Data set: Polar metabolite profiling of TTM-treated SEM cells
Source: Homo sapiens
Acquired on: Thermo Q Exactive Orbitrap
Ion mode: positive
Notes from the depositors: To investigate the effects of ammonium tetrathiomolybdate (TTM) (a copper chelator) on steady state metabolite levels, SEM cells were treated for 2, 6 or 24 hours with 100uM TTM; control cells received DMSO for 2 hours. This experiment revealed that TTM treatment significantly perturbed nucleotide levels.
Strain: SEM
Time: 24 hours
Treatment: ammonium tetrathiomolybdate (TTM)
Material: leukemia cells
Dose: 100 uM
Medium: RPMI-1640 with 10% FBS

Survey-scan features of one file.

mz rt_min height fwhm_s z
869.947 6.26 1.4e5 17 -
222.087 6.26 1.2e5 15 -
358.114 6.26 1.1e5 6 -
185.074 6.26 9.3e4 9 -
137.108 6.26 8.8e4 6 -
142.064 6.28 2.8e5 14 -
242.078 6.28 1.5e5 24 -
244.093 6.32 3.7e5 40 -
141.071 6.32 1.9e5 15 -
302.017 6.32 1.7e5 45 -
185.165 6.32 1.6e5 39 -
569.962 6.32 1.3e5 18 2
84.064 6.32 1.1e5 23 -
282.120 6.32 8.6e4 9 -
157.069 6.32 7.8e4 14 -
128.144 6.34 1.2e5 16 -
422.112 6.34 1.1e5 12 -
452.396 6.34 9.7e4 16 -
199.170 6.34 7.6e4 12 -
204.135 6.35 1.6e5 14 -
75.100 6.35 9.3e4 7 -
159.085 6.37 2.4e5 15 -
459.977 6.37 1.7e5 63 -
311.038 6.37 1.3e5 20 -
90.548 6.37 8.4e4 20 -
129.105 6.39 4.1e5 20 -
514.091 6.39 2.1e5 45 -
184.109 6.39 1.3e5 39 -
852.892 6.41 2.3e5 23 -
181.029 6.41 1.5e5 18 -
836.918 6.43 6.0e5 22 1
152.035 6.43 7.3e4 9 -
513.088 6.45 7.6e5 51 -
365.999 6.45 5.9e5 16 -
286.104 6.45 4.5e5 24 -
440.945 6.45 1.4e5 30 -
193.091 6.45 9.8e4 5 -
630.051 6.47 4.4e5 27 -
289.056 6.47 4.3e5 37 -
455.034 6.47 3.9e5 24 -
165.052 6.47 3.2e5 23 -
496.941 6.47 1.7e5 27 -
102.066 6.47 1.3e5 9 -
247.130 6.49 4.5e5 17 -
178.123 6.49 2.9e5 40 -
250.052 6.49 2.8e5 53 -
116.046 6.49 2.3e5 20 -
273.072 6.49 2.0e5 17 -
211.108 6.49 1.5e5 21 -
370.114 6.49 1.0e5 7 -
388.125 6.53 1.4e5 36 -
338.193 6.53 1.3e5 9 -
164.092 6.55 1.7e5 32 -
130.050 6.57 4.6e5 16 -
257.078 6.57 3.6e5 19 -
263.158 6.57 3.1e5 17 -
154.045 6.57 2.5e5 20 -
243.061 6.57 2.2e5 21 -
722.512 6.57 2.2e5 66 -
321.130 6.57 1.4e5 10 -
252.087 6.57 1.2e5 32 -
284.125 6.59 8.3e5 12 -
180.066 6.59 8.2e5 13 -
258.098 6.59 7.7e5 19 -
271.093 6.59 7.3e5 21 -
118.123 6.59 6.9e5 27 -
367.007 6.59 6.8e5 16 -
203.140 6.59 5.8e5 15 -
355.115 6.59 5.0e5 17 -
211.072 6.59 4.0e5 22 -
128.071 6.59 3.7e5 24 -
288.120 6.59 3.5e5 12 -
148.097 6.59 3.5e5 19 -
315.120 6.59 3.5e5 31 -
214.083 6.59 3.1e5 15 -
315.072 6.59 3.1e5 15 -
172.025 6.59 3.0e5 15 -
275.077 6.59 3.0e5 16 -
653.106 6.59 2.9e5 13 -
134.082 6.59 2.5e5 37 -
281.077 6.59 2.4e5 30 -
337.054 6.59 2.2e5 13 -
265.094 6.59 2.0e5 9 -
299.088 6.59 2.0e5 21 -
270.062 6.59 1.9e5 28 -
295.093 6.59 1.9e5 38 -
325.104 6.59 1.9e5 59 -
265.083 6.59 1.8e5 17 -
240.051 6.59 1.8e5 19 -
193.061 6.59 1.7e5 10 -
310.093 6.59 1.7e5 13 -
138.019 6.59 1.6e5 14 -
229.119 6.59 1.6e5 44 -
331.067 6.59 1.6e5 13 -
297.060 6.59 1.5e5 12 -
266.088 6.59 1.5e5 16 -
282.060 6.59 1.4e5 27 -
182.045 6.59 1.4e5 13 -
347.146 6.59 1.4e5 32 -
285.073 6.59 1.4e5 25 -
312.109 6.59 1.4e5 15 -
360.130 6.59 1.3e5 22 -
268.093 6.59 1.3e5 12 -
329.099 6.59 1.3e5 15 -
422.131 6.59 1.2e5 22 -
238.093 6.59 1.2e5 22 -
316.151 6.59 1.2e5 8 -
351.141 6.59 1.2e5 19 -
371.110 6.59 1.1e5 8 -
166.062 6.61 6.3e5 13 -
311.088 6.61 6.3e5 10 1
146.082 6.61 4.1e5 32 -
385.125 6.61 4.1e5 17 -
205.091 6.61 3.9e5 13 -
212.056 6.61 3.8e5 16 -
305.135 6.61 3.1e5 75 -
108.045 6.61 2.7e5 12 -
176.140 6.61 2.6e5 43 -
354.083 6.61 2.4e5 14 -
316.115 6.61 2.4e5 16 -
238.072 6.61 2.3e5 32 -
168.012 6.61 2.2e5 16 -
113.035 6.61 2.1e5 10 -
320.135 6.61 2.1e5 19 -
352.125 6.61 1.9e5 16 -
357.130 6.61 1.8e5 36 -
386.110 6.61 1.8e5 31 -
212.067 6.61 1.7e5 10 -
258.062 6.61 1.7e5 12 -
330.083 6.61 1.7e5 44 -
319.067 6.61 1.7e5 14 -
363.141 6.61 1.6e5 9 -
342.083 6.61 1.6e5 28 -
340.104 6.61 1.4e5 34 -
372.093 6.61 1.4e5 32 -
220.155 6.61 1.3e5 6 -
339.120 6.61 1.3e5 12 -
297.193 6.61 1.2e5 35 -
312.072 6.61 1.2e5 14 -
337.104 6.61 1.2e5 10 -
382.136 6.61 1.1e5 21 -
136.040 6.62 8.1e5 9 -
166.050 6.62 2.8e5 16 -
345.082 6.62 1.5e5 13 -
327.070 6.62 1.5e5 12 -
359.060 6.62 1.3e5 22 -
110.060 6.62 1.1e5 19 -
312.120 6.62 1.1e5 10 -
127.051 6.64 7.3e5 30 -
158.045 6.64 5.7e5 15 -
305.088 6.64 5.6e5 12 -
267.098 6.64 3.5e5 38 -
200.093 6.64 3.5e5 19 -
160.061 6.64 2.9e5 14 -
266.078 6.64 2.3e5 10 -
223.072 6.64 2.1e5 28 -
258.109 6.64 1.9e5 37 -
300.072 6.64 1.7e5 13 -
228.107 6.64 1.6e5 20 -
130.087 6.64 1.6e5 39 -
239.067 6.64 1.4e5 9 -
360.093 6.64 1.4e5 24 -
223.108 6.64 1.3e5 16 -
410.131 6.64 1.3e5 10 -
275.088 6.64 1.2e5 20 -
163.076 6.64 1.2e5 87 -
272.114 6.64 1.1e5 20 -
241.083 6.66 6.5e5 16 -
142.098 6.66 6.1e5 36 -
444.381 6.66 5.0e5 114 -
424.147 6.66 3.3e5 10 -
205.119 6.66 1.8e5 10 -
354.104 6.66 1.8e5 22 -
406.136 6.66 1.8e5 53 -
384.093 6.66 1.7e5 13 -
308.098 6.66 1.6e5 29 -
261.145 6.66 1.6e5 8 -
241.094 6.66 1.6e5 7 -
357.105 6.66 1.5e5 7 -
208.082 6.66 1.4e5 19 -
277.104 6.66 1.4e5 12 -
317.087 6.66 1.4e5 32 -
96.045 6.66 1.4e5 19 -
288.072 6.66 1.3e5 22 -
318.083 6.66 1.1e5 10 -
285.109 6.68 8.0e5 25 -
348.093 6.68 1.5e5 25 -
286.250 6.68 1.3e5 51 -
129.103 6.70 4.1e5 25 -
441.272 6.70 3.0e5 103 -
350.146 6.70 1.7e5 21 -
118.050 6.70 1.7e5 22 -
560.000 6.70 1.6e5 15 -
190.051 6.70 1.2e5 22 -
157.068 6.72 1.8e5 8 -
160.097 6.72 1.3e5 8 -
159.066 6.72 1.2e5 14 -
272.125 6.72 1.2e5 12 -
276.120 6.74 1.9e5 22 -
190.083 6.76 2.4e5 15 -
179.043 6.76 2.0e5 20 -
211.012 6.76 1.5e5 9 -
287.088 6.76 1.5e5 37 -
284.198 6.76 1.5e5 36 -
90.092 6.78 7.6e5 24 -
196.061 6.78 6.9e5 38 -
151.097 6.78 2.8e5 81 -
322.125 6.78 2.8e5 16 -
117.114 6.78 1.9e5 37 -
133.069 6.78 1.6e5 16 -
171.041 6.78 1.4e5 12 -
85.076 6.80 3.0e5 7 -
296.077 6.80 2.2e5 29 -
296.149 6.80 2.0e5 10 -
228.099 6.80 1.8e5 31 -
98.072 6.80 1.7e5 7 -
192.051 6.80 1.5e5 9 -
158.059 6.80 1.3e5 13 -
195.077 6.82 4.9e5 24 -
114.055 6.82 4.4e5 28 -
361.078 6.84 2.2e5 25 -
123.097 6.84 2.1e5 10 -
123.092 6.84 1.4e5 13 -
85.029 6.84 1.3e5 13 -
235.072 6.84 1.2e5 8 -
360.130 6.84 1.0e5 15 -
254.114 6.84 9.7e4 17 -
72.081 6.86 7.8e5 16 -
272.088 6.86 6.5e5 13 -
194.067 6.86 3.0e5 12 -
215.114 6.86 2.4e5 13 -
366.141 6.86 1.9e5 23 -
290.136 6.86 1.9e5 15 -
136.061 6.86 1.9e5 27 -
216.051 6.86 1.7e5 15 -
306.100 6.86 1.6e5 7 -
326.072 6.86 1.6e5 14 -
175.072 6.86 1.4e5 21 -
300.072 6.86 1.4e5 17 -
182.166 6.88 6.7e5 225 -
210.077 6.88 3.3e5 21 -
238.129 6.88 2.7e5 13 -
194.049 6.88 2.7e5 40 -
103.039 6.88 2.2e5 17 -
135.102 6.88 1.9e5 113 -
164.007 6.88 1.7e5 51 -
193.061 6.88 1.6e5 17 -
331.065 6.88 1.6e5 22 -
382.136 6.88 1.6e5 16 -
217.119 6.88 1.5e5 10 -
244.094 6.88 1.4e5 32 -
106.087 6.88 1.2e5 38 -
152.071 6.88 1.2e5 9 -
115.087 6.88 1.2e5 20 -
261.145 6.88 1.1e5 5 -
339.120 6.88 1.1e5 7 -
260.124 6.88 1.1e5 10 -
120.071 6.88 1.1e5 9 -
416.120 6.88 1.0e5 10 -
282.098 6.88 9.8e4 6 -
260.114 6.89 8.4e5 15 -
202.119 6.89 6.2e5 32 -
210.197 6.89 5.9e5 170 -
336.177 6.89 3.5e5 12 -
138.092 6.89 2.5e5 91 -
237.170 6.89 2.4e5 96 -
128.035 6.89 2.3e5 13 -
213.124 6.89 2.0e5 28 -
262.112 6.89 1.9e5 51 -
285.120 6.89 1.7e5 15 -
233.078 6.89 1.6e5 9 -
320.135 6.89 1.6e5 32 -
396.087 6.89 1.3e5 7 -
187.080 6.89 1.3e5 13 -
445.384 6.89 1.3e5 43 -
345.082 6.89 1.2e5 14 -
149.060 6.89 1.2e5 8 -
326.255 6.89 1.1e5 10 -
166.098 6.91 2.2e5 96 -
172.080 6.91 1.2e5 21 -
152.057 6.93 2.3e5 15 -
284.100 6.93 1.7e5 20 -
347.146 6.93 1.6e5 51 -
207.125 6.93 1.6e5 35 -
424.365 6.93 1.4e5 20 -
222.087 6.93 1.3e5 10 -
293.197 6.93 1.2e5 37 -
321.130 6.93 1.1e5 16 -
75.056 6.93 9.2e4 9 -
279.181 6.93 9.1e4 8 -
271.141 6.95 3.2e5 14 -
213.060 6.95 3.0e5 10 -
144.175 6.95 2.2e5 84 -
220.130 6.95 2.0e5 10 -
290.124 6.95 1.8e5 74 -
156.102 6.95 1.8e5 28 -
186.124 6.95 1.8e5 27 -
536.167 6.95 1.5e5 49 -
89.108 6.95 1.4e5 29 -
101.035 6.95 1.4e5 6 -
324.093 6.95 1.1e5 5 -
260.054 6.95 1.1e5 8 -
215.067 6.97 6.5e5 47 -
109.040 6.97 4.4e5 20 -
156.150 6.97 2.1e5 108 -
191.165 6.97 2.1e5 83 -
173.067 6.97 1.7e5 13 -
154.134 6.97 1.3e5 23 -
230.086 6.99 3.1e5 13 -
315.093 6.99 1.3e5 15 -
137.108 6.99 1.1e5 7 -
310.177 6.99 1.1e5 10 -
155.011 7.01 1.5e5 9 -
160.181 7.01 9.1e4 7 -
139.018 7.01 8.9e4 6 -
305.099 7.03 1.5e5 8 -
161.056 7.03 1.3e5 7 -
203.075 7.03 1.2e5 15 -
390.141 7.03 1.1e5 8 -
116.077 7.05 4.3e5 16 -
199.108 7.05 1.8e5 30 -
122.089 7.05 1.8e5 8 -
219.020 7.09 1.4e5 13 -
265.083 7.09 1.3e5 22 -
367.095 7.09 1.3e5 23 -
329.135 7.09 1.3e5 14 -
242.103 7.09 1.2e5 14 -
125.108 7.09 1.1e5 9 -
117.068 7.11 4.8e5 17 -
158.093 7.11 4.0e5 16 -
145.170 7.11 1.5e5 36 -
448.146 7.11 1.1e5 9 -
272.145 7.11 9.7e4 12 -
116.067 7.13 8.6e5 7 -
241.155 7.13 7.8e5 17 -
157.098 7.13 2.5e5 23 -
87.092 7.13 1.3e5 10 -
101.060 7.13 1.3e5 29 -
279.181 7.13 1.2e5 7 -
291.072 7.13 1.1e5 9 -
85.076 7.14 1.9e5 17 -
164.067 7.14 1.7e5 36 -
121.088 7.14 1.7e5 16 -
150.067 7.14 1.5e5 7 -
117.077 7.14 1.5e5 12 -
420.151 7.14 1.1e5 7 -
327.159 7.16 4.4e5 16 -
178.160 7.16 4.1e5 121 -
526.434 7.16 1.3e5 12 -
211.012 7.16 1.1e5 7 -
246.109 7.16 8.1e4 9 -
116.068 7.18 5.5e5 6 -
294.134 7.18 3.9e5 13 -
174.054 7.18 1.9e5 10 -
402.126 7.18 1.9e5 7 -
438.380 7.18 1.6e5 29 -
198.150 7.18 1.4e5 37 -
123.081 7.18 1.1e5 25 -
252.189 7.18 1.1e5 15 -
103.956 7.18 1.1e5 15 -
152.035 7.18 1.1e5 20 -
130.160 7.20 7.9e5 122 -
150.128 7.20 4.9e5 269 -
786.167 7.20 2.4e5 16 -
186.197 7.22 3.0e5 62 -
210.101 7.22 2.4e5 72 -
112.087 7.22 1.6e5 20 -
247.167 7.22 1.6e5 25 -
172.097 7.22 1.2e5 9 -
173.064 7.22 1.1e5 6 -
183.169 7.22 1.1e5 7 -
164.144 7.24 2.8e5 256 -
348.141 7.24 2.1e5 28 -
185.165 7.24 1.4e5 37 -
193.144 7.24 1.0e5 9 -
359.109 7.26 6.3e5 22 -
202.083 7.26 2.5e5 15 -
371.110 7.26 1.9e5 23 -
261.072 7.26 1.8e5 25 -
189.124 7.26 1.7e5 9 -
295.093 7.26 1.5e5 17 -
109.102 7.26 1.3e5 53 -
349.170 7.26 1.2e5 5 -
101.108 7.26 1.1e5 7 -
113.035 7.28 5.6e5 18 -
336.111 7.28 1.6e5 14 -
360.130 7.28 1.6e5 16 -
449.339 7.28 1.6e5 34 -
150.998 7.28 1.5e5 8 -
394.354 7.28 1.2e5 24 -
331.003 7.30 1.4e5 30 -
196.072 7.30 1.4e5 12 -
341.099 7.32 3.5e5 21 -
75.100 7.32 1.6e5 53 -
317.087 7.32 1.5e5 13 -
434.131 7.32 1.5e5 20 -
265.011 7.34 1.6e5 14 -
254.033 7.36 6.3e5 14 -
123.044 7.36 5.8e5 16 -
170.093 7.36 5.4e5 115 -
